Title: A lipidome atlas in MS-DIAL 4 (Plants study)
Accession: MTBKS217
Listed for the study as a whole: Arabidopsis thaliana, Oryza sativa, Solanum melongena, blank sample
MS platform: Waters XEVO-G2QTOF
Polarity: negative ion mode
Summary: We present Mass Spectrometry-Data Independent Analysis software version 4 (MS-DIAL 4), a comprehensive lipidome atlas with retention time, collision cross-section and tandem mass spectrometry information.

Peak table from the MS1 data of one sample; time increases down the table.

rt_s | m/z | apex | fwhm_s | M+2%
135 | 101.934 | 6.8e2 | 9 | -
135 | 320.716 | 3.2e2 | 11 | -
135 | 868.508 | 2.4e2 | 4 | -
135 | 389.253 | 2.8e2 | 2 | -
135 | 319.767 | 2.7e2 | 2 | -
135 | 297.872 | 5.1e2 | 9 | -
135 | 867.526 | 4.6e2 | 4 | -
135 | 134.037 | 3.3e2 | 3 | -
136 | 297.866 | 3.7e2 | 2 | -
136 | 865.491 | 2.9e2 | 3 | -
136 | 146.937 | 3.0e2 | 2 | -
136 | 148.049 | 4.3e2 | 4 | -
136 | 187.941 | 3.3e2 | 3 | -
136 | 216.884 | 3.0e2 | 2 | -
136 | 162.838 | 2.7e2 | 1 | -
137 | 106.039 | 3.5e2 | 5 | -
137 | 478.135 | 3.6e2 | 5 | -
137 | 498.189 | 3.4e2 | 3 | -
137 | 137.009 | 2.8e2 | 10 | -
137 | 514.108 | 2.7e2 | 3 | -
138 | 884.517 | 2.8e2 | 4 | -
138 | 769.470 | 5.1e2 | 4 | -
138 | 124.052 | 3.9e2 | 4 | -
138 | 129.935 | 3.4e2 | 2 | -
138 | 808.372 | 3.3e2 | 3 | -
139 | 827.396 | 6.9e2 | 4 | -
139 | 834.317 | 4.8e2 | 3 | -
139 | 867.444 | 4.4e2 | 3 | -
139 | 798.470 | 3.7e2 | 3 | -
139 | 837.497 | 3.2e2 | 6 | -
139 | 800.345 | 2.4e2 | 3 | -
139 | 793.492 | 5.6e2 | 5 | -
139 | 321.768 | 3.3e2 | 4 | -
139 | 112.983 | 2.7e2 | 3 | -
139 | 870.293 | 2.6e2 | 3 | -
140 | 872.301 | 3.4e2 | 4 | -
140 | 159.981 | 2.8e2 | 5 | -
140 | 828.390 | 6.0e2 | 5 | -
141 | 197.806 | 5.1e2 | 2 | -
141 | 261.893 | 3.5e2 | 2 | -
141 | 883.518 | 2.8e2 | 5 | -
141 | 399.929 | 2.6e2 | 3 | -
142 | 753.441 | 3.8e2 | 5 | -
142 | 754.447 | 4.1e2 | 2 | -
142 | 148.052 | 4.1e2 | 3 | -
143 | 317.830 | 3.5e2 | 1 | -
143 | 322.716 | 2.9e2 | 9 | -
143 | 1014.568 | 2.8e2 | 6 | -
143 | 102.933 | 2.6e2 | 2 | -
143 | 396.117 | 7.1e2 | 3 | -
143 | 1013.583 | 6.2e2 | 3 | -
143 | 195.811 | 5.9e2 | 10 | -
143 | 259.820 | 4.6e2 | 3 | -
143 | 498.065 | 3.6e2 | 3 | -
143 | 442.054 | 2.8e2 | 3 | -
143 | 279.861 | 2.5e2 | 4 | -
143 | 136.050 | 2.5e2 | 5 | -
144 | 438.060 | 6.0e2 | 4 | -
144 | 440.056 | 3.7e2 | 4 | -
144 | 540.113 | 3.6e2 | 3 | -
144 | 500.073 | 3.1e2 | 3 | -
144 | 766.450 | 2.5e2 | 4 | -
144 | 123.056 | 2.4e2 | 8 | -
145 | 116.932 | 3.0e2 | 3 | -
145 | 425.150 | 3.0e2 | 3 | -
145 | 199.852 | 6.9e2 | 2 | -
145 | 766.437 | 2.9e2 | 2 | -
145 | 755.422 | 2.6e2 | 2 | -
146 | 146.968 | 3.3e2 | 2 | -
146 | 693.453 | 3.6e2 | 2 | -
146 | 168.984 | 3.0e2 | 1 | -
146 | 320.721 | 2.6e2 | 2 | -
146 | 662.413 | 6.5e2 | 3 | -
146 | 695.468 | 2.9e2 | 5 | -
146 | 110.041 | 2.9e2 | 2 | -
146 | 865.495 | 2.6e2 | 3 | -
147 | 662.408 | 6.4e2 | 4 | -
147 | 315.833 | 2.6e2 | 2 | -
147 | 357.878 | 3.2e2 | 3 | -
147 | 134.895 | 2.7e2 | 2 | -
148 | 855.473 | 5.1e2 | 2 | -
148 | 142.882 | 3.1e2 | 4 | -
148 | 159.976 | 4.9e2 | 2 | -
148 | 854.480 | 3.3e2 | 2 | -
148 | 317.834 | 2.5e2 | 5 | -
148 | 259.816 | 3.7e2 | 6 | -
148 | 637.403 | 3.1e2 | 2 | -
149 | 221.843 | 6.4e2 | 8 | -
149 | 261.891 | 4.4e2 | 4 | -
149 | 636.440 | 2.4e2 | 2 | -
149 | 197.808 | 5.3e2 | 7 | -
149 | 896.537 | 3.4e2 | 2 | -
149 | 315.832 | 3.1e2 | 1 | -
149 | 136.051 | 2.6e2 | 2 | -
149 | 106.038 | 2.5e2 | 3 | -
150 | 322.714 | 3.6e2 | 3 | -
150 | 110.033 | 3.1e2 | 2 | -
150 | 124.050 | 4.3e2 | 4 | -
150 | 107.026 | 2.7e2 | 1 | -
150 | 847.486 | 3.8e2 | 4 | -
150 | 200.859 | 3.6e2 | 8 | -
151 | 129.935 | 2.5e2 | 4 | -
151 | 223.840 | 2.4e2 | 3 | -
151 | 848.500 | 3.0e2 | 1 | -
151 | 148.049 | 2.9e2 | 2 | -
151 | 842.494 | 2.9e2 | 2 | -
151 | 134.039 | 2.8e2 | 2 | -
151 | 199.809 | 3.8e2 | 1 | -
151 | 646.416 | 5.2e2 | 3 | -
151 | 746.460 | 4.2e2 | 3 | -
151 | 695.454 | 2.5e2 | 3 | -
152 | 299.870 | 3.5e2 | 2 | -
152 | 106.042 | 2.6e2 | 3 | -
152 | 116.927 | 4.2e2 | 2 | -
152 | 841.491 | 6.4e2 | 5 | -
152 | 747.464 | 6.3e2 | 2 | -
152 | 747.451 | 5.9e2 | 3 | -
152 | 195.810 | 5.2e2 | 3 | -
152 | 144.883 | 4.2e2 | 6 | -
152 | 669.447 | 3.4e2 | 3 | -
152 | 693.452 | 2.6e2 | 2 | -
153 | 144.878 | 3.8e2 | 2 | -
153 | 775.463 | 3.7e2 | 3 | -
153 | 871.466 | 3.8e2 | 4 | -
153 | 774.455 | 3.5e2 | 2 | -
153 | 136.054 | 2.9e2 | 4 | -
153 | 843.497 | 2.8e2 | 2 | -
153 | 229.874 | 2.4e2 | 2 | -
153 | 867.522 | 4.3e2 | 4 | -
153 | 853.529 | 4.0e2 | 3 | -
153 | 809.433 | 2.8e2 | 3 | -
153 | 102.932 | 2.8e2 | 7 | -
153 | 965.483 | 2.7e2 | 1 | -
153 | 852.514 | 6.6e2 | 3 | -
153 | 868.525 | 4.0e2 | 3 | -
153 | 869.517 | 2.8e2 | 3 | -
154 | 662.402 | 2.9e2 | 2 | -
154 | 635.390 | 6.6e2 | 4 | -
154 | 637.378 | 5.5e2 | 1 | -
154 | 125.036 | 2.8e2 | 3 | -
154 | 124.048 | 5.0e2 | 3 | -
154 | 637.388 | 3.5e2 | 4 | -
154 | 636.402 | 2.8e2 | 2 | -
155 | 123.055 | 3.7e2 | 2 | -
155 | 774.475 | 2.7e2 | 2 | -
155 | 142.880 | 3.0e2 | 3 | -
155 | 693.451 | 2.5e2 | 2 | -
156 | 695.466 | 3.0e2 | 3 | -
156 | 872.534 | 2.6e2 | 3 | -
156 | 299.864 | 3.7e2 | 4 | -
156 | 136.048 | 2.4e2 | 2 | -
156 | 159.977 | 5.3e2 | 2 | -
156 | 106.042 | 3.7e2 | 2 | -
156 | 129.936 | 2.8e2 | 4 | -
157 | 357.872 | 2.4e2 | 1 | -
157 | 197.810 | 5.6e2 | 1 | -
157 | 231.931 | 3.0e2 | 5 | -
157 | 116.928 | 3.0e2 | 1 | -
157 | 107.025 | 2.9e2 | 3 | -
157 | 966.500 | 2.7e2 | 4 | -
157 | 142.882 | 2.6e2 | 3 | -
157 | 857.485 | 3.4e2 | 7 | -
158 | 200.860 | 3.9e2 | 3 | -
158 | 134.036 | 2.7e2 | 6 | -
158 | 841.482 | 6.6e2 | 4 | 57
158 | 903.486 | 2.8e2 | 2 | -
158 | 259.818 | 2.8e2 | 4 | -
158 | 967.527 | 3.0e2 | 2 | -
158 | 869.526 | 3.5e2 | 2 | -
158 | 965.490 | 3.3e2 | 5 | -
158 | 150.064 | 3.3e2 | 1 | -
159 | 868.510 | 5.9e2 | 10 | -
159 | 263.885 | 2.5e2 | 3 | -
159 | 849.517 | 2.4e2 | 3 | -
159 | 1014.564 | 4.7e2 | 1 | -
159 | 106.039 | 3.0e2 | 1 | -
159 | 297.867 | 3.7e2 | 2 | -
159 | 142.885 | 2.5e2 | 6 | -
159 | 102.931 | 2.4e2 | 2 | -
159 | 221.839 | 5.0e2 | 2 | -
159 | 162.837 | 2.7e2 | 2 | -
159 | 885.521 | 2.4e2 | 2 | -
160 | 129.935 | 3.6e2 | 2 | -
160 | 872.510 | 2.5e2 | 1 | -
160 | 124.050 | 3.2e2 | 6 | -
160 | 116.931 | 2.9e2 | 3 | -
160 | 317.829 | 2.5e2 | 4 | -
160 | 853.507 | 6.3e2 | 1 | -
160 | 871.492 | 6.2e2 | 3 | -
160 | 200.857 | 5.7e2 | 1 | -
160 | 322.715 | 4.1e2 | 2 | -
160 | 106.039 | 3.4e2 | 2 | -
160 | 174.956 | 3.4e2 | 2 | -
160 | 107.026 | 3.0e2 | 2 | -
160 | 160.974 | 2.9e2 | 5 | -
160 | 849.504 | 3.4e2 | 3 | -
160 | 319.769 | 2.6e2 | 3 | -
161 | 199.810 | 3.1e2 | 4 | -
161 | 968.559 | 2.8e2 | 3 | -
161 | 408.160 | 6.2e2 | 4 | -
161 | 195.812 | 3.4e2 | 2 | -
161 | 669.450 | 2.5e2 | 2 | -
161 | 259.813 | 4.4e2 | 5 | -
162 | 380.162 | 5.9e2 | 3 | -
162 | 442.074 | 5.7e2 | 2 | -
162 | 425.158 | 3.2e2 | 3 | -
162 | 427.167 | 2.8e2 | 4 | -
162 | 1049.543 | 5.9e2 | 3 | -
162 | 136.051 | 4.5e2 | 2 | -
162 | 500.089 | 2.8e2 | 3 | -
162 | 646.410 | 2.6e2 | 4 | -
163 | 1066.551 | 6.3e2 | 6 | -
163 | 990.559 | 3.2e2 | 4 | -
163 | 231.934 | 2.9e2 | 5 | -
163 | 645.417 | 6.4e2 | 4 | -
163 | 951.573 | 6.2e2 | 5 | -
163 | 1081.564 | 5.9e2 | 2 | -
163 | 646.432 | 4.6e2 | 5 | -
163 | 1056.574 | 3.5e2 | 5 | -
163 | 695.468 | 2.6e2 | 5 | -
164 | 1087.528 | 2.6e2 | 4 | -
164 | 1053.579 | 2.5e2 | 4 | -
164 | 137.036 | 2.4e2 | 6 | -
164 | 733.477 | 2.7e2 | 3 | -
165 | 1082.567 | 4.1e2 | 5 | -
165 | 123.056 | 3.5e2 | 11 | -
165 | 970.592 | 3.5e2 | 4 | -
165 | 1081.545 | 5.4e2 | 2 | -
166 | 1111.550 | 4.2e2 | 6 | -
166 | 134.035 | 2.7e2 | 5 | -
166 | 1112.579 | 3.7e2 | 5 | -
166 | 145.927 | 3.8e2 | 2 | -
166 | 854.531 | 3.0e2 | 3 | -
166 | 116.928 | 2.9e2 | 3 | -
166 | 1071.532 | 2.4e2 | 3 | -
167 | 854.519 | 3.8e2 | 3 | -
167 | 102.928 | 2.6e2 | 4 | -
167 | 259.818 | 3.2e2 | 3 | -
167 | 199.804 | 3.9e2 | 3 | -
167 | 989.569 | 2.8e2 | 2 | -
167 | 150.064 | 2.9e2 | 3 | -
168 | 221.843 | 4.9e2 | 4 | -
168 | 849.500 | 6.8e2 | 4 | -
168 | 761.474 | 3.8e2 | 2 | -
168 | 695.475 | 2.5e2 | 2 | -
168 | 129.935 | 4.0e2 | 1 | -
169 | 144.880 | 3.7e2 | 8 | -
169 | 832.505 | 6.2e2 | 5 | -
169 | 850.506 | 3.3e2 | 2 | -
169 | 322.717 | 2.9e2 | 5 | -
169 | 759.483 | 3.7e2 | 3 | -
169 | 357.883 | 2.8e2 | 5 | -
169 | 829.480 | 4.7e2 | 4 | -
169 | 299.870 | 3.9e2 | 1 | -
169 | 997.583 | 3.5e2 | 2 | -
170 | 850.494 | 3.0e2 | 2 | -
170 | 221.838 | 4.9e2 | 3 | -
170 | 107.025 | 3.0e2 | 3 | -
170 | 827.510 | 3.6e2 | 3 | -
170 | 136.051 | 2.8e2 | 3 | -
170 | 297.872 | 2.7e2 | 4 | -
171 | 116.929 | 2.8e2 | 4 | -
171 | 873.512 | 2.6e2 | 3 | -
171 | 160.843 | 2.4e2 | 1 | -
172 | 200.859 | 3.9e2 | 6 | -
172 | 758.472 | 2.8e2 | 4 | -
172 | 934.547 | 2.5e2 | 2 | -
172 | 841.482 | 5.1e2 | 2 | -
172 | 857.524 | 3.6e2 | 2 | -
172 | 1016.600 | 2.8e2 | 2 | -
172 | 828.494 | 2.7e2 | 1 | -
172 | 826.502 | 2.7e2 | 3 | -
173 | 849.521 | 4.0e2 | 2 | -
173 | 258.904 | 3.4e2 | 3 | -
173 | 231.930 | 3.9e2 | 9 | -
173 | 134.037 | 2.4e2 | 3 | -
173 | 836.530 | 5.7e2 | 4 | -
173 | 197.811 | 4.5e2 | 2 | -
174 | 148.049 | 3.0e2 | 5 | -
174 | 805.518 | 2.9e2 | 2 | -
174 | 759.491 | 2.7e2 | 3 | -
174 | 221.842 | 6.8e2 | 6 | -
174 | 150.065 | 2.8e2 | 1 | -
174 | 403.168 | 4.0e2 | 1 | -
174 | 124.048 | 3.0e2 | 3 | -
174 | 258.898 | 2.6e2 | 3 | -
175 | 384.164 | 6.7e2 | 3 | -
175 | 775.475 | 6.5e2 | 6 | -
175 | 476.085 | 5.3e2 | 2 | -
175 | 671.468 | 3.2e2 | 2 | -
175 | 997.577 | 5.8e2 | 2 | -
175 | 400.156 | 5.0e2 | 2 | -
175 | 594.402 | 4.4e2 | 1 | -
175 | 1016.592 | 4.4e2 | 2 | -
175 | 829.495 | 3.6e2 | 1 | -
175 | 136.053 | 3.4e2 | 3 | -
175 | 156.980 | 2.4e2 | 4 | -
175 | 106.040 | 5.2e2 | 4 | -
175 | 969.569 | 4.8e2 | 3 | -
175 | 478.089 | 3.8e2 | 2 | -
175 | 385.168 | 3.1e2 | 1 | -
175 | 122.035 | 3.0e2 | 3 | -
175 | 123.055 | 2.8e2 | 8 | -
176 | 101.935 | 6.3e2 | 6 | -
176 | 840.543 | 4.8e2 | 3 | -
176 | 200.853 | 3.8e2 | 3 | -
176 | 115.920 | 3.6e2 | 3 | -
176 | 110.037 | 2.8e2 | 2 | -
176 | 322.715 | 2.6e2 | 3 | -
176 | 1015.583 | 5.4e2 | 5 | -
176 | 199.805 | 3.2e2 | 12 | -
176 | 1067.561 | 2.4e2 | 2 | -
176 | 693.459 | 3.6e2 | 9 | -
176 | 159.977 | 6.0e2 | 8 | -
176 | 116.930 | 4.5e2 | 2 | -
177 | 999.575 | 2.6e2 | 7 | -
177 | 123.058 | 3.2e2 | 4 | -
178 | 891.542 | 6.9e2 | 4 | -
178 | 923.442 | 6.3e2 | 5 | -
178 | 875.526 | 5.1e2 | 5 | -
178 | 888.488 | 4.0e2 | 6 | -
178 | 124.050 | 3.6e2 | 7 | -
178 | 866.517 | 3.6e2 | 4 | -
179 | 789.514 | 6.9e2 | 6 | -
179 | 787.501 | 6.7e2 | 5 | -
179 | 889.552 | 5.5e2 | 4 | -
179 | 908.445 | 3.0e2 | 4 | -
180 | 947.491 | 5.8e2 | 4 | -
180 | 909.468 | 5.0e2 | 6 | -
180 | 873.549 | 4.3e2 | 4 | -
180 | 226.901 | 2.6e2 | 6 | -
181 | 850.509 | 5.9e2 | 5 | -
181 | 829.517 | 5.8e2 | 4 | -
181 | 136.051 | 3.6e2 | 5 | -
181 | 859.548 | 2.6e2 | 6 | -
182 | 887.486 | 6.9e2 | 7 | -
182 | 195.812 | 5.2e2 | 7 | -
183 | 617.404 | 3.2e2 | 4 | -
183 | 315.839 | 3.1e2 | 3 | -
183 | 125.037 | 2.6e2 | 7 | -
183 | 823.488 | 4.9e2 | 7 | -
183 | 930.617 | 3.8e2 | 1 | -
183 | 831.487 | 2.8e2 | 9 | -
183 | 778.502 | 3.6e2 | 2 | -
183 | 110.034 | 3.1e2 | 3 | -
183 | 134.038 | 2.4e2 | 5 | -
183 | 595.371 | 6.7e2 | 1 | -
183 | 931.607 | 3.3e2 | 2 | -
183 | 399.924 | 3.3e2 | 1 | -
183 | 259.820 | 2.8e2 | 2 | -
184 | 195.809 | 4.5e2 | 5 | -
184 | 160.976 | 3.3e2 | 4 | -
184 | 777.493 | 3.1e2 | 2 | -
184 | 834.531 | 6.6e2 | 5 | -
184 | 187.945 | 3.2e2 | 2 | -
185 | 948.505 | 2.7e2 | 2 | -
185 | 156.981 | 2.5e2 | 3 | -
185 | 255.822 | 5.1e2 | 2 | -
185 | 870.540 | 3.5e2 | 5 | -
185 | 983.561 | 3.2e2 | 3 | -
185 | 965.558 | 2.4e2 | 4 | -
186 | 197.808 | 6.0e2 | 4 | -
186 | 820.540 | 5.4e2 | 4 | -
186 | 851.497 | 2.7e2 | 2 | -
186 | 1105.564 | 4.4e2 | 2 | -
186 | 116.929 | 3.2e2 | 4 | -
186 | 199.805 | 2.6e2 | 2 | -
186 | 956.522 | 5.0e2 | 4 | -
186 | 958.474 | 3.4e2 | 4 | -
187 | 982.562 | 3.9e2 | 3 | -
187 | 129.937 | 3.7e2 | 2 | -
187 | 695.456 | 3.4e2 | 4 | -
187 | 1030.583 | 3.2e2 | 3 | -
188 | 930.599 | 2.8e2 | 4 | -
188 | 926.549 | 4.0e2 | 2 | -
188 | 843.557 | 7.1e2 | 4 | -
188 | 951.598 | 6.2e2 | 2 | -
188 | 823.464 | 6.0e2 | 1 | -
188 | 976.592 | 4.1e2 | 4 | -
188 | 124.050 | 4.4e2 | 2 | -
188 | 1066.571 | 2.6e2 | 2 | -
189 | 255.826 | 5.2e2 | 12 | -
189 | 941.584 | 3.3e2 | 2 | -
189 | 261.891 | 3.0e2 | 1 | -
189 | 148.051 | 3.1e2 | 6 | -
189 | 876.530 | 3.0e2 | 3 | -
189 | 245.950 | 2.6e2 | 2 | -
189 | 130.041 | 2.4e2 | 1 | -
189 | 219.845 | 5.3e2 | 8 | -
189 | 871.513 | 3.1e2 | 2 | -
189 | 116.929 | 2.4e2 | 6 | -
189 | 144.881 | 3.9e2 | 18 | -
189 | 231.931 | 2.6e2 | 3 | -
189 | 975.579 | 2.4e2 | 7 | -
190 | 839.546 | 3.9e2 | 1 | -
190 | 816.539 | 3.8e2 | 4 | -
190 | 1002.630 | 3.7e2 | 2 | -
190 | 811.486 | 3.4e2 | 5 | -
190 | 110.037 | 2.9e2 | 6 | -
190 | 695.471 | 3.0e2 | 5 | -
